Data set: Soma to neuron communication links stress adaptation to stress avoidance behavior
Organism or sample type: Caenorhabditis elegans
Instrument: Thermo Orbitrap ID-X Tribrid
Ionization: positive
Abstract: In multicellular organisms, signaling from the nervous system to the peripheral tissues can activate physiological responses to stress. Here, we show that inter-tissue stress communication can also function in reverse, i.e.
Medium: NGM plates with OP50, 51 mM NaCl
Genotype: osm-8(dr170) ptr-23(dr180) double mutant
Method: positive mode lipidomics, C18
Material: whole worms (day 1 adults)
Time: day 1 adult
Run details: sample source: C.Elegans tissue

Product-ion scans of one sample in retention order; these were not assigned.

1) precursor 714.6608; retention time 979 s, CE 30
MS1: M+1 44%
• 104.013 = 43
• 113.060 = 100
• 250.255 = 50
• 251.258 = 41

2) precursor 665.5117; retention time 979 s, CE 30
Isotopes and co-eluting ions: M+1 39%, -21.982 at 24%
• 123.097 = 9
• 279.238 = 9
• 496.269 = 24
• 497.274 = 26
• 552.342 = 12
• 553.339 = 13
• 609.405 = 11
• 665.515 = 100

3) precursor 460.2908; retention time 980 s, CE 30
• 59.061 = 34
• 88.112 = 47
• 102.127 = 41
• 119.085 = 85
• 147.080 = 28
• 159.066 = 100
• 383.318 = 92
• 446.545 = 35

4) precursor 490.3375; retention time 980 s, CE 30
• 59.060 = 62
• 88.112 = 100
• 195.235 = 35
• 197.082 = 39

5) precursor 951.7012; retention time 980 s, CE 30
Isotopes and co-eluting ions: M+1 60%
• 202.118 = 25
• 250.254 = 100
• 282.073 = 43
• 323.860 = 30
• 616.609 = 42
• 634.610 = 34

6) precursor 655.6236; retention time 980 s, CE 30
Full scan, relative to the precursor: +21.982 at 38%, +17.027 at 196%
• 268.265 = 100
• 286.270 = 81
• 599.115 = 73
• 638.614 = 93

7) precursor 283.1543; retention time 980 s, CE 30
• 121.313 = 100
• 228.199 = 98

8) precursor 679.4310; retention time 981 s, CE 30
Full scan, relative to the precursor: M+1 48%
• 399.119 = 4
• 400.122 = 3
• 455.180 = 17
• 456.184 = 21
• 495.267 = 3
• 511.243 = 64
• 512.246 = 100
• 513.248 = 6
• 551.326 = 3
• 567.305 = 3
• 568.309 = 8

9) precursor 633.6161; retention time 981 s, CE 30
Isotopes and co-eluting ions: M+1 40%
• 94.239 = 81
• 111.295 = 100
• 135.087 = 98
• 153.422 = 81
• 176.358 = 95
• 592.194 = 80

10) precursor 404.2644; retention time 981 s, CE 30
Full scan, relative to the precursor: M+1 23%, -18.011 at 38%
• 59.060 = 52
• 61.019 = 46
• 81.962 = 48
• 88.112 = 100

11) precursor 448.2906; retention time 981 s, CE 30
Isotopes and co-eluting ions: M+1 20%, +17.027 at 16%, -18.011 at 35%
• 59.060 = 40
• 62.983 = 27
• 88.112 = 100
• 113.060 = 30
• 115.847 = 29
• 215.786 = 31

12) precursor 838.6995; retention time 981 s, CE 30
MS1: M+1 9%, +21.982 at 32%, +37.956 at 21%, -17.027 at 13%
• 125.000 = 3
• 184.073 = 100
• 185.077 = 25
• 186.078 = 19
• 724.302 = 2
• 838.693 = 2

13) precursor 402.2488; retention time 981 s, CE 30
• 67.052 = 58
• 75.943 = 64
• 88.112 = 100
• 102.127 = 84
• 310.340 = 62

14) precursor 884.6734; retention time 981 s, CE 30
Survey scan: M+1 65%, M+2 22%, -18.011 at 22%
• 117.546 = 55
• 121.705 = 41
• 184.074 = 66
• 421.533 = 49
• 508.220 = 46
• 589.561 = 100

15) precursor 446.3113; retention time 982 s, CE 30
• 81.921 = 27
• 88.112 = 100
• 96.131 = 34
• 148.012 = 25
• 179.072 = 26
• 196.974 = 31

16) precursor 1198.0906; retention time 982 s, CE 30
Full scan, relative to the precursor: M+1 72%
• 132.337 = 8
• 540.411 = 8
• 610.541 = 100
• 611.550 = 16

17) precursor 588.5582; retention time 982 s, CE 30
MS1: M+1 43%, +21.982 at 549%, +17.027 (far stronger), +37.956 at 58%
• 83.085 = 33
• 136.089 = 31
• 143.163 = 38
• 299.259 = 100
• 346.332 = 80

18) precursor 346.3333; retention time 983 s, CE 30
• 72.689 = 68
• 91.450 = 53
• 221.422 = 68
• 253.171 = 58
• 325.461 = 53
• 336.880 = 58
• 346.331 = 100

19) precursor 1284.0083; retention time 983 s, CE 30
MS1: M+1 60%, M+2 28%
• 137.693 = 78
• 140.986 = 93
• 259.799 = 80
• 817.352 = 100

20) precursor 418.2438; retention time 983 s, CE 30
• 59.060 = 86
• 88.112 = 100
• 200.233 = 60
• 205.996 = 66
• 262.880 = 68

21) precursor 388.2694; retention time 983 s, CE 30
• 59.060 = 30
• 74.015 = 23
• 88.112 = 100
• 187.978 = 22

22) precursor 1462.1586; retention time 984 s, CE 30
• 184.073 = 14
• 256.025 = 2
• 281.006 = 2
• 294.281 = 5
• 308.296 = 3
• 577.376 = 2
• 577.555 = 89
• 578.560 = 5
• 603.572 = 100
• 603.697 = 2
• 604.573 = 8

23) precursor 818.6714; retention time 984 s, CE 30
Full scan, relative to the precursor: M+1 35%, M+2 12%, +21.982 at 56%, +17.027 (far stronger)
• 117.943 = 19
• 184.073 = 100
• 268.266 = 26
• 286.275 = 20
• 582.619 = 19
• 620.602 = 27
• 638.611 = 68
• 736.605 = 20

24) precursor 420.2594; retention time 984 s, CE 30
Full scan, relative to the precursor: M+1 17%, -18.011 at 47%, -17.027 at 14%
• 72.325 = 99
• 107.031 = 93
• 194.683 = 100
• 363.122 = 100

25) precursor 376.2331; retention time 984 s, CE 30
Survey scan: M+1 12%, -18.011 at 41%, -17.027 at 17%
• 56.827 = 47
• 88.112 = 100
• 90.788 = 45
• 99.044 = 55
• 99.928 = 41
• 116.357 = 43
• 141.427 = 46

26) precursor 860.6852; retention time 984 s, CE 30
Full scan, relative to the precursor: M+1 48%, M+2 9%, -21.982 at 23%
• 184.073 = 100
• 272.071 = 2
• 272.105 = 8
• 274.122 = 4
• 521.306 = 2
• 669.971 = 2
• 802.629 = 5

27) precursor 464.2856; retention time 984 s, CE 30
• 59.060 = 51
• 74.096 = 100
• 88.112 = 89
• 270.114 = 64
• 365.873 = 58

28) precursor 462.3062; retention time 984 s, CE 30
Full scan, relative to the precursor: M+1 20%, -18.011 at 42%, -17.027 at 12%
• 57.963 = 44
• 58.001 = 41
• 59.060 = 62
• 68.038 = 41
• 88.112 = 100
• 102.127 = 53

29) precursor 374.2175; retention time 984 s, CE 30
• 55.851 = 35
• 56.165 = 37
• 69.159 = 35
• 76.574 = 33
• 86.954 = 32
• 88.112 = 100
• 88.860 = 34
• 133.933 = 34
• 232.469 = 34

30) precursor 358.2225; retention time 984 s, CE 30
• 88.112 = 100
• 135.695 = 37
• 300.797 = 41
